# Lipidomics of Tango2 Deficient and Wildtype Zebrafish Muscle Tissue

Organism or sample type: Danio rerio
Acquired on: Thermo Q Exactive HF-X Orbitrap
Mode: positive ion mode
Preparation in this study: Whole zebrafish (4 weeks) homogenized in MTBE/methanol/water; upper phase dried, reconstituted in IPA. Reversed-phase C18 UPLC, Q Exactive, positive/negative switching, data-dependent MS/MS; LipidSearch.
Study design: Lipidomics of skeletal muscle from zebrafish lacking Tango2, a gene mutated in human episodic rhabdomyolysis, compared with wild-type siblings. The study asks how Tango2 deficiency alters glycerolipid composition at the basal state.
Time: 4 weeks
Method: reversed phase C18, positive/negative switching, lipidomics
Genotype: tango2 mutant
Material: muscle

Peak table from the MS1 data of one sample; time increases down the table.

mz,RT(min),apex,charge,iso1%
534.5247,11.01,2.6e7,1,40
508.2827,11.01,1.0e7,-,-
218.8367,11.01,7.2e6,-,-
278.2845,11.01,7.1e6,-,-
354.2792,11.01,5.3e6,-,-
325.2740,11.01,3.7e6,-,-
679.5996,11.01,3.4e6,-,-
1614.1095,11.01,3.2e6,-,-
665.5511,11.03,4.8e7,1,52
392.2925,11.03,4.5e7,1,21
800.5818,11.03,2.9e7,-,-
798.5418,11.03,2.8e7,1,55
794.6065,11.03,2.8e7,1,46
540.5355,11.03,2.4e7,1,33
294.3156,11.03,2.1e7,1,22
797.6573,11.03,1.9e7,1,58
522.5252,11.03,1.7e7,1,44
1582.1089,11.03,1.2e7,1,107
1538.1417,11.03,1.2e7,-,-
1526.1432,11.03,1.0e7,1,68
790.6343,11.03,9.2e6,1,48
1568.1018,11.03,7.7e6,1,97
661.5598,11.03,6.9e6,-,-
688.5271,11.03,6.9e6,1,55
1541.1207,11.03,6.2e6,-,-
250.2531,11.03,6.1e6,-,-
740.6029,11.03,6.1e6,-,-
307.2997,11.03,3.3e6,-,-
821.6570,11.05,5.7e7,-,-
764.5593,11.05,3.3e7,1,46
1497.1759,11.05,1.6e7,-,-
670.6354,11.05,5.9e6,-,-
778.6762,11.05,5.3e6,-,-
652.6223,11.05,3.7e6,-,-
306.2791,11.05,3.6e6,-,-
718.5744,11.07,5.8e7,1,48
733.6227,11.07,4.6e7,1,44
752.5597,11.07,3.7e7,-,-
809.6247,11.07,1.9e7,-,-
605.5141,11.07,1.8e7,1,38
587.5036,11.07,1.7e7,1,50
1575.2177,11.07,1.6e7,-,-
835.6711,11.07,1.2e7,-,-
1283.8201,11.07,6.8e6,1,63
770.6066,11.09,2.3e7,1,39
622.5415,11.09,2.1e7,1,44
868.6440,11.09,1.3e7,1,55
812.5526,11.09,1.2e7,-,-
840.5697,11.09,5.7e6,-,-
814.5611,11.09,5.5e6,1,50
737.5113,11.09,5.2e6,-,-
1595.1954,11.09,4.4e6,-,-
740.5589,11.09,3.9e6,-,-
715.5451,11.09,3.0e6,-,-
1520.2037,11.12,4.3e7,1,91
820.5851,11.12,3.8e7,1,53
1552.1677,11.12,1.5e7,1,88
784.6233,11.12,1.2e7,1,49
777.6478,11.12,9.8e6,-,-
706.5389,11.12,6.5e6,-,-
565.5195,11.12,4.6e6,-,-
804.5920,11.12,4.4e6,1,72
865.5777,11.12,2.7e6,-,-
679.5665,11.14,2.1e7,1,47
1556.1411,11.14,1.8e7,1,75
829.6794,11.14,1.3e7,1,61
1538.1263,11.14,8.8e6,1,84
1511.1226,11.14,6.3e6,-,-
756.5886,11.14,2.7e6,-,-
1466.1919,11.16,2.9e7,1,94
1506.1855,11.16,2.8e7,1,93
1572.1299,11.16,2.7e7,1,90
1480.1689,11.16,1.8e7,1,76
1532.2060,11.16,1.3e7,1,89
742.5723,11.16,9.4e6,1,42
264.2688,11.16,8.2e6,-,-
1527.1174,11.16,8.0e6,-,-
1514.1456,11.16,6.5e6,1,77
808.6671,11.16,5.8e6,-,-
1635.2514,11.16,3.8e6,-,-
1579.1646,11.16,3.3e6,-,-
268.2637,11.16,3.1e6,-,-
1574.4319,11.16,2.9e6,-,-
1492.2081,11.18,5.3e7,1,92
768.5891,11.18,3.5e7,1,48
1588.1318,11.18,3.1e7,1,96
810.6389,11.18,3.0e7,1,41
861.6852,11.18,2.7e7,-,-
1564.1318,11.18,2.0e7,1,95
816.5531,11.18,1.8e7,1,42
1540.1668,11.18,1.8e7,1,88
914.6642,11.18,1.5e7,1,54
1546.2246,11.18,1.4e7,1,100
1016.7111,11.18,1.2e7,1,57
1516.1670,11.18,9.1e6,-,-
1608.2347,11.18,8.3e6,1,75
1568.1565,11.18,7.3e6,-,-
752.6148,11.18,7.3e6,1,67
551.5029,11.18,6.8e6,-,-
333.2790,11.18,6.0e6,-,-
828.6444,11.18,5.7e6,-,-
1584.2223,11.18,4.7e6,1,92
605.6230,11.18,4.5e6,-,-
1586.1208,11.18,3.8e6,1,140
1503.1241,11.18,3.6e6,-,-
482.3606,11.18,3.0e6,-,-
804.6308,11.18,3.0e6,-,-
634.5414,11.20,2.4e7,-,-
617.5145,11.20,2.4e7,1,41
407.3158,11.20,2.0e7,1,36
672.5575,11.20,1.8e7,1,42
655.5298,11.20,1.3e7,1,50
487.2825,11.20,1.0e7,-,-
696.6503,11.20,8.7e6,1,40
818.5662,11.20,6.7e6,-,-
669.5451,11.20,5.8e6,-,-
884.6150,11.20,5.3e6,-,-
921.6890,11.20,4.9e6,-,-
709.5143,11.20,4.8e6,-,-
841.6412,11.20,4.4e6,-,-
1595.1733,11.20,4.4e6,-,-
1544.1762,11.20,4.2e6,-,-
1562.1200,11.20,3.5e6,-,-
660.5574,11.22,3.2e7,1,38
643.5301,11.22,3.0e7,1,42
359.2583,11.22,2.2e7,1,30
327.2895,11.22,1.7e7,1,22
599.5034,11.22,1.7e7,-,-
639.4973,11.22,1.2e7,1,46
846.6384,11.22,9.7e6,1,53
625.5200,11.22,9.6e6,-,-
628.5876,11.22,9.2e6,-,-
782.6503,11.22,8.1e6,-,-
610.5772,11.22,6.3e6,-,-
287.2371,11.22,4.4e6,-,-
269.2265,11.22,3.0e6,-,-
865.6515,11.24,4.5e7,1,28
676.5531,11.24,3.0e7,1,40
811.6740,11.24,2.9e7,1,49
790.5730,11.24,2.7e7,-,-
799.6410,11.24,2.0e7,-,-
665.5124,11.24,1.7e7,1,45
361.2741,11.24,1.6e7,1,24
650.5360,11.24,1.6e7,-,-
822.5976,11.24,1.5e7,1,46
832.5856,11.24,1.1e7,1,57
858.6667,11.24,1.1e7,-,-
377.2691,11.24,9.8e6,-,-
523.4726,11.24,9.5e6,-,-
387.2897,11.24,9.4e6,-,-
429.3729,11.24,8.6e6,-,-
1548.1270,11.24,8.5e6,-,-
701.6201,11.24,7.7e6,1,35
627.4968,11.24,7.6e6,-,-
445.3679,11.24,6.8e6,-,-
573.4881,11.24,5.8e6,-,-
871.6832,11.24,5.2e6,-,-
285.2427,11.24,5.0e6,-,-
613.5196,11.24,4.9e6,-,-
681.4839,11.24,4.6e6,-,-
830.5711,11.24,4.6e6,-,-
649.5584,11.24,4.1e6,-,-
637.5214,11.24,2.6e6,-,-
1502.1208,11.24,2.6e6,-,-
339.2896,11.26,5.2e7,1,23
758.5698,11.26,4.3e7,-,-
834.6395,11.26,4.3e7,1,59
549.4886,11.26,3.9e7,1,36
826.6329,11.26,3.5e7,1,52
311.2583,11.26,3.1e7,1,18
611.5424,11.26,3.0e7,1,40
641.5511,11.26,2.3e7,1,44
392.2928,11.26,1.7e7,-,-
554.5512,11.26,1.3e7,1,42
617.5504,11.26,1.3e7,1,51
584.5257,11.26,1.2e7,1,46
589.4813,11.26,1.1e7,1,43
536.5413,11.26,9.4e6,-,-
773.5887,11.26,9.0e6,-,-
823.6727,11.26,8.3e6,-,-
294.3159,11.26,6.7e6,-,-
984.8803,11.26,6.6e6,-,-
1504.1141,11.26,6.3e6,-,-
817.6809,11.26,5.7e6,1,54
630.6180,11.26,4.8e6,-,-
667.5675,11.26,4.7e6,-,-
1132.3163,11.26,4.0e6,1,51
1263.8320,11.26,3.9e6,-,-
666.6025,11.26,3.7e6,-,-
804.5533,11.26,3.5e6,-,-
754.5374,11.26,3.2e6,-,-
250.0534,11.26,2.9e6,-,-
551.3290,11.26,2.9e6,-,-
916.6803,11.28,5.1e7,1,59
882.6594,11.28,4.7e7,1,58
687.5559,11.28,2.5e7,1,43
615.4970,11.28,2.2e7,1,40
792.6709,11.28,1.8e7,1,47
766.5756,11.28,1.6e7,1,50
940.6795,11.28,8.7e6,1,57
735.6539,11.28,8.1e6,-,-
1297.8372,11.28,7.4e6,1,62
733.5946,11.28,7.3e6,-,-
1004.7114,11.28,6.4e6,-,-
1454.0974,11.28,5.8e6,-,-
631.4702,11.28,5.4e6,-,-
240.2323,11.28,4.8e6,-,-
826.5953,11.28,4.6e6,-,-
657.5759,11.28,3.8e6,-,-
1277.3577,11.28,3.0e6,-,-
728.5600,11.31,4.9e7,1,41
850.6320,11.31,4.1e7,1,51
800.5801,11.31,3.5e7,1,51
659.5621,11.31,2.3e7,-,-
747.6400,11.31,1.9e7,-,-
887.7029,11.31,1.5e7,1,63
561.5249,11.31,1.5e7,1,38
598.5776,11.31,1.0e7,1,53
677.5115,11.31,6.8e6,1,58
587.5393,11.31,6.7e6,-,-
724.5274,11.31,5.9e6,-,-
364.2615,11.31,5.8e6,-,-
795.6099,11.31,5.5e6,-,-
390.2770,11.31,4.1e6,-,-
593.5144,11.31,3.9e6,-,-
495.4049,11.31,3.7e6,-,-
685.6227,11.31,3.5e6,-,-
266.2845,11.31,3.0e6,-,-
809.6541,11.33,2.0e7,-,-
780.5529,11.33,9.2e6,-,-
791.6647,11.33,8.9e6,-,-
942.6926,11.33,8.5e6,-,-
766.6561,11.33,8.0e6,-,-
705.5847,11.33,6.4e6,1,64
1155.8044,11.33,4.9e6,-,-
750.5446,11.33,4.6e6,-,-
623.5031,11.33,3.8e6,-,-
668.6177,11.33,3.5e6,-,-
641.5122,11.35,2.1e7,1,45
848.6549,11.35,1.8e7,1,55
846.6006,11.35,1.6e7,1,61
966.6950,11.35,1.5e7,1,67
843.6947,11.35,9.3e6,1,44
714.5424,11.35,8.7e6,-,-
778.6311,11.35,4.7e6,-,-
1351.3753,11.35,3.6e6,-,-
353.3052,11.35,3.2e6,-,-
636.5573,11.37,4.6e7,-,-
313.2738,11.37,4.0e7,1,24
610.5412,11.37,3.4e7,-,-
679.5672,11.37,3.0e7,1,55
783.6400,11.37,2.3e7,1,41
751.5242,11.37,7.6e6,-,-
755.5772,11.37,5.7e6,-,-
768.6068,11.37,5.3e6,-,-
666.6373,11.37,4.9e6,-,-
563.5392,11.37,4.6e6,-,-
613.5543,11.37,4.2e6,-,-
1425.3945,11.37,3.6e6,-,-
782.6062,11.37,3.5e6,-,-
1522.2078,11.39,2.7e7,1,60
1562.2090,11.39,1.7e7,1,89
1575.2097,11.39,1.4e7,-,-
218.8329,11.39,1.2e7,-,-
1546.1834,11.39,9.1e6,-,-
1585.2145,11.39,8.0e6,-,-
1560.2333,11.39,6.8e6,-,-
1608.2000,11.39,6.6e6,1,102
1490.1525,11.39,5.7e6,1,105
643.5674,11.39,5.3e6,-,-
1542.1731,11.39,3.5e6,-,-
445.3685,11.39,3.0e6,-,-
1569.1891,11.39,2.8e6,1,115
1549.2277,11.41,4.3e7,-,-
1610.2486,11.41,1.5e7,1,75
1572.1937,11.41,1.4e7,-,-
1536.2040,11.41,1.1e7,1,94
218.8292,11.41,1.0e7,-,-
524.3714,11.41,9.0e6,-,-
1534.2165,11.41,9.0e6,1,85
1626.2423,11.41,5.5e6,-,-
1520.1754,11.41,5.3e6,1,77
1573.2752,11.43,3.7e7,1,90
643.5293,11.43,1.6e7,-,-
1598.2096,11.43,1.5e7,1,87
1516.1699,11.43,1.1e7,1,111
661.5598,11.43,8.4e6,-,-
1586.2402,11.43,5.2e6,1,98
578.6603,11.43,4.8e6,-,-
226.1205,11.43,3.4e6,-,-
504.3452,11.43,3.0e6,-,-
826.5726,11.46,2.9e7,1,44
794.6239,11.46,2.2e7,1,57
1628.2663,11.46,1.6e7,1,111
804.5909,11.46,1.3e7,1,67
642.6041,11.46,1.2e7,1,43
1588.2288,11.46,9.0e6,1,82
624.5924,11.46,8.9e6,1,58
780.6377,11.46,7.2e6,-,-
805.6560,11.46,5.1e6,-,-
864.5734,11.46,3.4e6,-,-
752.5244,11.46,2.8e6,-,-
817.6484,11.48,6.1e7,1,24
1547.2518,11.48,5.0e7,1,112
625.5184,11.48,2.1e7,1,49
642.5464,11.48,1.9e7,-,-
902.6661,11.48,1.1e7,1,71
1780.3241,11.48,1.0e7,1,125
699.5949,11.48,7.9e6,-,-
1521.2419,11.48,7.9e6,-,-
968.7086,11.48,6.8e6,1,44
1565.2305,11.48,2.9e6,-,-
773.6578,11.50,4.5e7,1,49
1599.2867,11.50,1.7e7,1,90
1566.1838,11.50,7.0e6,1,95
810.6391,11.50,6.0e6,-,-
647.5003,11.50,3.8e6,-,-
1591.2412,11.50,2.7e6,-,-
876.6490,11.52,5.0e7,1,63
754.6201,11.52,3.6e7,1,42
264.2687,11.52,3.2e7,1,20
781.6209,11.52,3.0e7,1,42
808.5852,11.52,2.3e7,1,46
717.5634,11.52,1.8e7,-,-
833.6512,11.52,1.7e7,1,50
824.6504,11.52,1.5e7,-,-
765.6467,11.52,1.3e7,-,-
771.5529,11.52,1.3e7,-,-
690.6240,11.52,1.2e7,1,41
741.6263,11.52,1.1e7,-,-
592.5667,11.52,9.9e6,1,43
667.5657,11.52,9.4e6,-,-
1592.1654,11.52,8.6e6,1,109
800.5536,11.52,7.5e6,-,-
791.5659,11.52,7.5e6,-,-
333.2789,11.52,7.0e6,-,-
363.2898,11.52,6.9e6,-,-
690.5433,11.52,6.8e6,-,-
863.6364,11.52,5.6e6,-,-
236.2374,11.52,4.5e6,-,-
888.6456,11.52,4.4e6,-,-
389.3054,11.52,4.3e6,-,-
662.5726,11.54,1.6e7,1,44
588.5330,11.54,1.6e7,-,-
645.5449,11.54,1.6e7,1,48
774.6399,11.54,1.3e7,1,58
530.5302,11.54,1.0e7,1,41
566.5506,11.54,1.0e7,1,53
667.5287,11.54,8.2e6,-,-
643.5674,11.54,5.3e6,-,-
795.5729,11.54,4.4e6,-,-
600.5715,11.54,3.6e6,-,-
796.6681,11.54,3.2e6,-,-
378.2770,11.54,3.2e6,-,-
754.5757,11.56,1.7e7,1,42
1806.3379,11.56,1.7e7,1,109
367.3211,11.56,8.5e6,-,-
1832.3397,11.56,6.7e6,1,139
613.5551,11.56,3.1e6,-,-
641.5122,11.58,5.1e7,1,44
772.5857,11.58,4.7e7,1,46
631.5665,11.58,4.0e7,1,44
1056.6838,11.58,2.3e7,1,76
1024.7349,11.58,2.2e7,1,60
657.4858,11.58,1.1e7,1,39
1794.3419,11.58,9.3e6,1,115
261.2215,11.58,8.3e6,-,-
1560.1647,11.58,5.4e6,1,103
648.5562,11.58,5.3e6,-,-
1821.3562,11.58,4.9e6,-,-
1524.1429,11.58,4.7e6,-,-
981.6375,11.58,4.7e6,1,50
635.5407,11.58,3.3e6,-,-
939.8504,11.58,3.0e6,-,-
588.5562,11.58,3.0e6,-,-
299.2582,11.60,6.0e7,1,19
848.6533,11.60,5.9e7,1,57
610.5413,11.60,3.5e7,1,37
1764.2899,11.60,3.3e7,1,113
579.5354,11.60,1.7e7,1,42
720.5539,11.60,1.6e7,1,46
327.2894,11.60,1.4e7,1,26
609.5246,11.60,1.4e7,-,-
569.5415,11.60,1.2e7,-,-
649.5161,11.60,1.1e7,1,57
1518.1499,11.60,9.9e6,1,88
644.5628,11.60,9.9e6,-,-
345.3271,11.60,5.8e6,-,-
1534.1843,11.60,5.6e6,1,81
1544.1607,11.60,4.8e6,-,-
1536.1160,11.60,4.3e6,-,-
1549.2001,11.60,3.5e6,-,-
338.2773,11.60,3.3e6,-,-
1584.1241,11.60,2.8e6,1,105
1573.4338,11.60,2.8e6,-,-
837.6864,11.63,4.5e7,1,60
768.5521,11.63,3.5e7,1,41
589.5193,11.63,2.9e7,1,39
563.5042,11.63,1.6e7,1,37
624.5567,11.63,1.5e7,1,41
